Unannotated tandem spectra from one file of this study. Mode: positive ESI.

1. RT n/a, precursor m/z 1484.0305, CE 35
strong (>30%): 641.3790 700.4524 806.5675
medium (5-30%): 517.3863 623.5009 678.4706 701.4558 747.4935 784.5851 807.5705

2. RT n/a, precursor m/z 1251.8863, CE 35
strong (>30%): 758.5694
medium (5-30%): 494.3240 759.5727 861.6685 862.6727
weak (<5%): 476.3135 772.5859

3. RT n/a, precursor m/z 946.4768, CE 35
strong (>30%): 849.1101 849.4438 849.7776 850.1116
medium (5-30%): 795.0916 795.4263 795.7600
weak (<5%): 850.4449

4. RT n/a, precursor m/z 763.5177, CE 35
strong (>30%): 763.5178
weak (<5%): 507.2769 623.5017

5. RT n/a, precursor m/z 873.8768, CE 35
strong (>30%): 527.2678 625.7805 674.3367 740.2815 821.4050
medium (5-30%): 497.1983 675.3392 741.2868 856.3601 856.8579

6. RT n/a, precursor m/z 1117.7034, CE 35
strong (>30%): 522.3552 596.3557
medium (5-30%): 504.3447 523.3583 597.3584 699.4555
weak (<5%): 610.3712

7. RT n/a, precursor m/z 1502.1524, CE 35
strong (>30%): 742.5750 760.5849
medium (5-30%): 743.5781 756.5924 761.5880 774.6004 943.6508
weak (<5%): 925.6401

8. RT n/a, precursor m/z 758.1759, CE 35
strong (>30%): 737.3991 737.5103 737.6209 737.7316 737.8421 737.9533
medium (5-30%): 737.2873 738.0645 738.1765 738.2873

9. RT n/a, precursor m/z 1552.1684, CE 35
strong (>30%): 768.5903 784.5850
medium (5-30%): 769.5938 782.6074 785.5883 798.6004 967.6515
weak (<5%): 1493.0919

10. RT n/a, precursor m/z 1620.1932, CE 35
strong (>30%): 810.6011 811.6044
medium (5-30%): 812.6066 824.6168 825.6199
weak (<5%): 994.6697

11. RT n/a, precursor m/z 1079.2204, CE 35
strong (>30%): 1052.2183 1052.5515 1057.8887 1058.2223 1058.5555 1058.8892
medium (5-30%): 1046.5463 1051.8855 1052.8851 1059.2219

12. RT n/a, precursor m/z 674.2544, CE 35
strong (>30%): 616.7405 617.2415 624.7192 665.2482
medium (5-30%): 567.2056 615.7140 617.7427 625.2204 656.7360 665.7437

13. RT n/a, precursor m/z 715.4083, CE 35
strong (>30%): 715.4079
weak (<5%): 595.3288

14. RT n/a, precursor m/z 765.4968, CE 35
strong (>30%): 765.4975
weak (<5%): 565.3196 749.5057

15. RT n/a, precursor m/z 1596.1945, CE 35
strong (>30%): 760.5850 786.5989 810.5998 836.6159
medium (5-30%): 788.6111 808.5850 809.5895 811.6033 837.6209 1596.1968

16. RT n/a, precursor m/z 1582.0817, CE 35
strong (>30%): 619.4699 802.5362
medium (5-30%): 620.4727 743.4627 794.5710 803.5394
weak (<5%): 744.4662

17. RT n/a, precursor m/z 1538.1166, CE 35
strong (>30%): 756.5538 782.5696
medium (5-30%): 757.5579 770.5699 783.5724 796.5851

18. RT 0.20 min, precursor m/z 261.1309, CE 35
strong (>30%): 219.8975 237.9081 243.2106
medium (5-30%): 135.1163 149.1320 238.8713 238.9453 243.1739 243.9219 255.9187

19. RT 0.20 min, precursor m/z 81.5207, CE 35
strong (>30%): 56.9648 79.0179
medium (5-30%): 70.0126

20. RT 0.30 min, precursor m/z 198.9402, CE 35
strong (>30%): 198.9401
weak (<5%): 84.9605 153.9426 184.9522 197.0120 197.0596 197.0928 197.1183 197.1288 197.1650

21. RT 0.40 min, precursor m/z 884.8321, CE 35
strong (>30%): 544.8943 612.8816 680.8689 748.8562
medium (5-30%): 408.9192 430.9136 476.9068 613.8834 749.8587 816.8440

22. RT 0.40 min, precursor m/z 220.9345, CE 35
strong (>30%): 90.9765

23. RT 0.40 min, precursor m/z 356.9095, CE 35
strong (>30%): 288.9215

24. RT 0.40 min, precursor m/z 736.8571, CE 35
strong (>30%): 226.9507 362.9257 430.9130 498.9005 566.8879 634.8754 702.8628
medium (5-30%): 431.9165 532.0163 703.8663

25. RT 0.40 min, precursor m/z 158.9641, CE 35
strong (>30%): 90.9767

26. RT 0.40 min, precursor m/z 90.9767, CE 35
strong (>30%): 79.0179 88.0232
medium (5-30%): 70.0126 72.0808

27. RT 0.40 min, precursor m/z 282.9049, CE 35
strong (>30%): 134.0962 211.1354 214.9173 232.9279 282.9049
medium (5-30%): 135.0994 210.1273 214.0560 250.9385 265.2524

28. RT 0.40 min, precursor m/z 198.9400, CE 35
strong (>30%): 198.9400
medium (5-30%): 84.9596 181.0969
weak (<5%): 74.0966 148.9769 158.9278 170.0238 170.9453 181.1586 188.9555

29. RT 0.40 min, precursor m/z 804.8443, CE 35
strong (>30%): 362.9260 430.9133 498.9008 566.8883 634.8758 702.8633 770.8507
medium (5-30%): 226.9509 532.0167 771.8541

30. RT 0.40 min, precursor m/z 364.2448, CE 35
strong (>30%): 132.1019 173.1284 185.1284 192.1230 217.1546 247.1651 341.2351 345.8784 346.8718 346.9072

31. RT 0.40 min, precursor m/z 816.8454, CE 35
strong (>30%): 408.9193 430.9136 544.8943 612.8816 680.8689 748.8561
medium (5-30%): 362.9263 476.9067 613.8832 681.8707

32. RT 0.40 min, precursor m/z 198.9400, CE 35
strong (>30%): 84.9597 198.9399
medium (5-30%): 158.9276 170.0235 170.9450 172.0280 176.9382 180.0938 181.0971 188.9557

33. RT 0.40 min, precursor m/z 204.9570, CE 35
strong (>30%): 187.1078
medium (5-30%): 90.9768 169.0971

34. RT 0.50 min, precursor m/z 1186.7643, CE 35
strong (>30%): 880.8191 906.8261 914.8128 948.8063 974.8134 982.7999 983.3015 1016.7939 1017.2944 1050.7877

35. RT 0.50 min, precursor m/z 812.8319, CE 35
strong (>30%): 362.9257 378.8998 430.9131 446.8871 566.8881 634.8757 702.8632 718.8373 770.8506 786.8246

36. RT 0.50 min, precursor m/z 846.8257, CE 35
strong (>30%): 362.9258 378.8998 430.9132 446.8872 566.8882 582.8622 634.8756 702.8630 718.8369 770.8504

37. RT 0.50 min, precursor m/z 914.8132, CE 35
strong (>30%): 362.9255 378.8995 430.9129 446.8869 566.8879 634.8754 702.8629 718.8369 770.8504 838.8379

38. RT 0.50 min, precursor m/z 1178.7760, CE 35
strong (>30%): 634.8755 702.8632 770.8506 838.8381 906.8256 974.8130 1042.8005
medium (5-30%): 566.8880 940.8193 1008.8069

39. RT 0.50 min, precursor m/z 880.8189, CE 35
strong (>30%): 362.9257 378.8998 430.9131 446.8870 566.8879 608.8757 634.8754 702.8629 770.8505 838.8379

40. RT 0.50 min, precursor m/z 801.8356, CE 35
strong (>30%): 362.9256 424.8959 430.9130 531.0132 566.8881 628.8583 696.8459 702.8630 764.8334 770.8505

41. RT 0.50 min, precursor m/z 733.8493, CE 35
strong (>30%): 226.9511 362.9260 424.8962 430.9133 531.0134 566.8882 599.0006 628.8584 696.8459 702.8631

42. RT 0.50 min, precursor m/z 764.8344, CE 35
strong (>30%): 424.8959 492.8835 560.8711 628.8587 696.8463
medium (5-30%): 288.9208 356.9083 629.8609
weak (<5%): 697.8493

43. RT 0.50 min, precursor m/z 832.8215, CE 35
strong (>30%): 424.8962 492.8838 560.8712 628.8587 696.8462 764.8338
medium (5-30%): 288.9212 356.9087 697.8485
weak (<5%): 629.8613

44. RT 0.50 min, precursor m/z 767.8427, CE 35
strong (>30%): 362.9259 424.8962 430.9132 492.8838 498.9007 560.8712 566.8882 628.8587 696.8461 702.8630

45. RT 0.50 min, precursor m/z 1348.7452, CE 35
strong (>30%): 906.8261 940.8198 974.8135 1008.8073 1042.8011 1076.7946 1077.2958 1110.7883 1144.7821 1178.7758

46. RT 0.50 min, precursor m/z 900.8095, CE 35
strong (>30%): 424.8970 492.8844 560.8718 628.8591 696.8465 764.8339
medium (5-30%): 288.9223 356.9096 765.8365 832.8214

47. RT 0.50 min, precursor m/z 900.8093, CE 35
strong (>30%): 424.8952 492.8829 560.8706 628.8582 696.8460 764.8336
medium (5-30%): 288.9199 765.8363 832.8214
weak (<5%): 356.9075

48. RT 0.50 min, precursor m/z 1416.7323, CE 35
strong (>30%): 940.8196 974.8133 1008.8072 1042.8007 1076.7943 1110.7882 1111.2894 1144.7819 1178.7755 1212.7689

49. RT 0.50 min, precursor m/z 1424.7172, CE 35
strong (>30%): 982.8002 1016.7938 1042.8007 1050.7878 1084.7812 1110.7885 1118.7749 1152.7688 1186.7627 1220.7562

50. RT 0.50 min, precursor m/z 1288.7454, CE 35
strong (>30%): 914.8129 948.8064 974.8135 982.7999 1016.7939 1042.8009 1050.7877 1051.2886 1084.7812 1118.7750

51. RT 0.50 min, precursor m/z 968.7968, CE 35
strong (>30%): 424.8969 560.8716 628.8589 696.8463 764.8337 832.8211
medium (5-30%): 288.9222 492.8843 833.8240 900.8086

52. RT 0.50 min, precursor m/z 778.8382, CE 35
strong (>30%): 242.9247 362.9257 378.8997 430.9131 446.8871 566.8880 582.8621 634.8755 702.8630 718.8370

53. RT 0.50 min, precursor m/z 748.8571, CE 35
strong (>30%): 408.9193 476.9068 544.8945 612.8820 680.8691
medium (5-30%): 226.9514 362.9264 430.9138 613.8826 681.8711

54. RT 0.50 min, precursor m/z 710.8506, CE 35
strong (>30%): 242.9247 362.9257 378.8997 430.9131 446.8871 498.9006 514.8746 566.8881 582.8622 634.8755

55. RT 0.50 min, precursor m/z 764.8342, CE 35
strong (>30%): 424.8968 492.8841 560.8714 628.8588 696.8461
medium (5-30%): 288.9221 356.9094 629.8613 697.8493
weak (<5%): 493.8868

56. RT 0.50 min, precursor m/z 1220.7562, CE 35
strong (>30%): 906.8261 914.8129 948.8068 974.8137 982.8001 983.3015 1016.7939 1017.2951 1050.7878 1084.7815

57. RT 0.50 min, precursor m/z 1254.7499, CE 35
strong (>30%): 914.8126 948.8062 974.8131 982.7999 1016.7936 1017.2948 1042.8000 1050.7876 1051.2885 1084.7810

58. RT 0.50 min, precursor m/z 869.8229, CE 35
strong (>30%): 362.9265 424.8967 430.9137 498.9011 566.8884 628.8587 696.8460 702.8629 764.8333 832.8207

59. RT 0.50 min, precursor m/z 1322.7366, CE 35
strong (>30%): 948.8062 974.8133 982.7999 1016.7937 1050.7877 1051.2888 1084.7808 1085.2823 1118.7745 1152.7687

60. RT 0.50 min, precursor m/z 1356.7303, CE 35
strong (>30%): 948.8066 974.8134 982.8000 1016.7940 1042.8009 1050.7878 1084.7814 1085.2825 1118.7748 1152.7689

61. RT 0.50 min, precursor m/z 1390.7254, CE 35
strong (>30%): 948.8065 982.8003 1016.7937 1042.8007 1050.7877 1084.7815 1110.7881 1118.7748 1152.7688 1186.7625

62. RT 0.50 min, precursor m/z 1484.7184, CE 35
strong (>30%): 974.8134 1008.8074 1042.8010 1076.7946 1110.7883 1144.7822 1178.7760 1179.2770 1212.7692 1246.7634

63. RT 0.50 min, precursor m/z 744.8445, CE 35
strong (>30%): 242.9248 378.8999 430.9132 446.8872 472.8994 540.8878 566.8882 608.8757 702.8632 718.8371

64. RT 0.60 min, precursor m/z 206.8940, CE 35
strong (>30%): 80.9478

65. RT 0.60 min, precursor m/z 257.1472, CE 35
strong (>30%): 140.0681
medium (5-30%): 80.9479 196.8651 198.8621

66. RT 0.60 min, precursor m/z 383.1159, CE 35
strong (>30%): 203.0525 236.9980 262.0772 280.9617
medium (5-30%): 169.9857 220.0667 263.0809 300.9642 318.9749

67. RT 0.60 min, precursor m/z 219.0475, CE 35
strong (>30%): 102.0914 117.0423 133.0372 143.0314 146.0689 155.0191 174.1123 176.1157 201.0369 201.1231

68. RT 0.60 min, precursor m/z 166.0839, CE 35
strong (>30%): 100.1121 120.0808
medium (5-30%): 138.1026
weak (<5%): 138.0898

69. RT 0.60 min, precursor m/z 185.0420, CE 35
strong (>30%): 168.1018
medium (5-30%): 86.0965 125.0208 126.0913 138.0550 140.0707 166.0471 166.0863 167.0216 168.0647

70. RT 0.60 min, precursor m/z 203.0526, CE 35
strong (>30%): 85.0285 100.0757 125.1074 126.0914 185.1284
medium (5-30%): 87.9771 142.9828 145.0496 185.0420 186.1123

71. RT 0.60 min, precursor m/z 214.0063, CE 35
strong (>30%): 168.0763 195.1126 195.9957 196.1332
medium (5-30%): 159.9959 195.0743 195.0963 196.0597 197.1282 214.0062

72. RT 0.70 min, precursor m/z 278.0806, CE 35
strong (>30%): 154.1338 198.1238 234.0907
medium (5-30%): 95.0605 260.0700
weak (<5%): 155.1372 180.1132

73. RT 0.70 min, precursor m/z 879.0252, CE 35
strong (>30%): 686.9963
medium (5-30%): 494.9706 688.0000 782.9099

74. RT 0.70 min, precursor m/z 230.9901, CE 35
strong (>30%): 70.0653 142.0862 214.1072
medium (5-30%): 143.0895 172.0967 184.0967 186.1056 212.0915 212.1280 213.0369

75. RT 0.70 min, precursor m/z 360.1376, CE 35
strong (>30%): 240.0953
medium (5-30%): 162.0500 214.0061 256.0165 270.0659 297.0431 316.1477
weak (<5%): 241.0991 301.1106

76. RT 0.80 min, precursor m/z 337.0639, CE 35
strong (>30%): 169.0356
medium (5-30%): 274.9855

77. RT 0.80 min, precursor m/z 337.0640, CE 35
strong (>30%): 169.0355
medium (5-30%): 173.1396 217.1294 295.0712 313.0816
weak (<5%): 211.9914 318.0559

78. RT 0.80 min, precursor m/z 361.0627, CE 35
strong (>30%): 169.0355

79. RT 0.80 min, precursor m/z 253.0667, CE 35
strong (>30%): 148.9610 162.0218 193.0340 206.0480 234.9613
medium (5-30%): 120.0113 162.9768 175.0236 216.0322 234.0427

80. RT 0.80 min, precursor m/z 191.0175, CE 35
strong (>30%): 144.1019 148.9326 150.9356 166.9431 168.9463 172.0967
medium (5-30%): 148.0393 163.0500 173.0918 174.0911

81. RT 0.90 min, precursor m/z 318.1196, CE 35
strong (>30%): 137.0457 182.0811
medium (5-30%): 165.0545 183.0854 198.0528 272.9032 300.8977

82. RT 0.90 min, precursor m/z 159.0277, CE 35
strong (>30%): 112.0757 112.1121 131.1179 140.0706
medium (5-30%): 84.0444 102.0550 116.0706 130.0863 130.1227 142.0863

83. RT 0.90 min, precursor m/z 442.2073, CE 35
strong (>30%): 176.0657 234.9813 253.0170 266.1749 313.1244 315.1798 318.0046 400.0215
medium (5-30%): 310.9757 311.0725

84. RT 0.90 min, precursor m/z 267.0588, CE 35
strong (>30%): 136.0618 249.0981
medium (5-30%): 138.0525 221.0589 221.1031 231.0374 239.1139 243.0286 248.2455 249.1598

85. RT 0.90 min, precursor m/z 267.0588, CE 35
strong (>30%): 137.0456 238.0385 256.0490
medium (5-30%): 132.1018 180.8975 221.1282 222.1104 225.9932 248.2454 249.1846

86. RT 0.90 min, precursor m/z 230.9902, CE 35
strong (>30%): 142.0862 143.0895 184.1077 185.0926 185.1283
medium (5-30%): 70.0653 116.0706 173.0919 212.0917 214.0709

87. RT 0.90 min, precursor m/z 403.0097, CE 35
strong (>30%): 212.9994 234.9813
medium (5-30%): 246.1559 277.9870 385.1828

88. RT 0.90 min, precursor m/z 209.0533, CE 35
strong (>30%): 152.1181 181.0969 191.0450 192.1129
medium (5-30%): 125.0346 135.0916 168.8956 186.9062 191.1178 192.1021

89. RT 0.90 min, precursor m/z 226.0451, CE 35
strong (>30%): 180.0655 208.0605 208.0969 209.0445
medium (5-30%): 100.1120 170.0965 180.1014 207.1124 208.1329 209.1286

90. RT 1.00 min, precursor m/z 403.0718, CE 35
strong (>30%): 271.9764 367.0947
medium (5-30%): 212.9987 234.9807 272.9794 341.1354 368.0979
weak (<5%): 176.0648

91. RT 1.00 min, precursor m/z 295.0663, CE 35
strong (>30%): 159.0276
medium (5-30%): 277.2160
weak (<5%): 276.0897

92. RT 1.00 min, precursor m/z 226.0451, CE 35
strong (>30%): 100.1118 157.0182 208.0588 208.0968 210.0813
medium (5-30%): 86.0961 139.0076 170.0963 180.1014 181.0606

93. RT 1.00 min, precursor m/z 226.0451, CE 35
strong (>30%): 114.0662 157.0184 180.0655 180.1006 181.0607 199.0713 208.0599 209.0443 209.0926 210.0813

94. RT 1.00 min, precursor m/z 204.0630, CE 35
strong (>30%): 86.0958 130.0494 186.1123
medium (5-30%): 85.0278 140.1067 145.0492 159.0414 176.0915 185.1325 186.0760

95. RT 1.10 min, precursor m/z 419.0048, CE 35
strong (>30%): 234.9810 277.9869 375.9692 375.9984
medium (5-30%): 293.9515 375.0147 377.0007 393.9792 400.9940
weak (<5%): 311.9623

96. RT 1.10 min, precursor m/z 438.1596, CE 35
strong (>30%): 234.9812 302.1207 421.0452
medium (5-30%): 226.0448 248.0267 259.9977 275.9927 277.1030 333.0140 421.1448

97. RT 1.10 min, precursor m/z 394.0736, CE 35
strong (>30%): 226.0448
medium (5-30%): 204.0605 227.0482 258.9900 351.0271

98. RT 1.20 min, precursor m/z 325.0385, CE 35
strong (>30%): 174.0134

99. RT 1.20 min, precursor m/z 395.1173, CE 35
strong (>30%): 209.0532
weak (<5%): 210.0568

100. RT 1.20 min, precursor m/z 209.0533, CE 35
strong (>30%): 181.0969 191.0370
medium (5-30%): 119.0161 163.0867 180.1017 190.0863 191.0813 191.1177 192.0407 192.1020
